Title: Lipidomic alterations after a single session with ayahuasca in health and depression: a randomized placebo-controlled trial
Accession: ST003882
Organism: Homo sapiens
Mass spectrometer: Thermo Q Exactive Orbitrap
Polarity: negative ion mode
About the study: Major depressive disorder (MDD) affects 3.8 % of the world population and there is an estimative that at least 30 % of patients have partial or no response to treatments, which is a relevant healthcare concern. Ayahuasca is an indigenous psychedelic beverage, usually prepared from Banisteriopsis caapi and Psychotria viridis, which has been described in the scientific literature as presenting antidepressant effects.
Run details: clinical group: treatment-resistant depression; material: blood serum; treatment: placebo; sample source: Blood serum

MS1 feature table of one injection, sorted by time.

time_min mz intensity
10.00 328.959 1.9e5
10.00 354.014 1.8e5
10.00 686.569 1.3e5
10.00 494.899 1.2e5
10.00 766.343 1.0e5
10.00 750.305 9.8e4
10.01 125.097 1.6e5
10.01 584.384 1.5e5
10.01 469.313 1.4e5
10.01 209.934 1.3e5
10.01 285.271 1.1e5
10.01 112.982 1.0e5
10.02 202.997 1.8e5
10.02 252.979 1.4e5
10.04 327.181 2.1e5
10.04 234.158 1.9e5
10.04 239.129 1.7e5
10.04 173.082 1.6e5
10.04 630.342 1.3e5
10.04 268.902 1.3e5
10.05 870.618 1.4e5
10.05 315.928 1.3e5
10.06 216.989 1.4e5
10.06 387.331 1.3e5
10.06 153.092 1.2e5
10.07 127.040 1.7e5
10.07 187.098 1.7e5
10.08 269.013 1.4e5
10.08 294.179 1.4e5
10.10 199.098 2.7e5
10.10 403.234 1.7e5
10.11 681.302 2.8e5
10.11 369.301 2.5e5
10.11 550.529 2.1e5
10.11 713.301 1.8e5
10.11 361.223 1.6e5
10.12 377.004 2.2e5
10.12 665.583 2.1e5
10.12 113.061 1.9e5
10.12 742.337 1.7e5
10.12 767.340 1.1e5
10.13 319.034 3.0e5
10.13 509.316 2.3e5
10.13 433.208 1.6e5
10.13 298.247 1.4e5
10.13 415.198 1.4e5
10.13 345.228 1.2e5
10.13 371.208 1.2e5
10.14 828.282 4.1e5
10.14 389.077 3.5e5
10.14 301.166 3.0e5
10.14 287.045 3.0e5
10.14 495.337 2.8e5
10.14 285.207 2.1e5
10.14 259.119 2.0e5
10.14 242.176 2.0e5
10.14 101.061 1.9e5
10.14 805.260 1.8e5
10.14 490.250 1.7e5
10.14 459.260 1.7e5
10.14 445.244 1.5e5
10.14 141.061 1.3e5
10.16 318.037 4.4e5
10.16 621.582 2.8e5
10.16 449.098 2.7e5
10.16 378.059 2.4e5
10.16 415.234 2.3e5
10.16 331.176 1.8e5
10.16 512.328 1.8e5
10.16 389.182 1.6e5
10.16 327.145 1.6e5
10.16 651.247 1.2e5
10.17 561.326 3.2e5
10.17 361.187 1.8e5
10.18 380.033 4.4e5
10.18 442.980 1.9e5
10.18 567.378 1.5e5
10.18 343.176 1.5e5
10.18 646.331 1.4e5
10.18 537.014 1.4e5
10.18 375.203 1.4e5
10.18 407.265 1.1e5
10.19 510.356 4.1e5
10.19 853.589 2.6e5
10.19 257.140 2.5e5
10.19 283.192 2.1e5
10.19 146.025 1.9e5
10.19 431.030 1.9e5
10.19 403.197 1.8e5
10.19 241.145 1.8e5
10.19 226.145 1.6e5
10.19 303.145 1.6e5
10.19 411.348 1.4e5
10.19 173.082 1.3e5
10.21 167.932 4.2e5
10.21 572.877 1.5e5
10.21 387.330 1.4e5
10.21 359.208 1.3e5
10.21 124.848 1.2e5
10.22 501.416 2.8e5
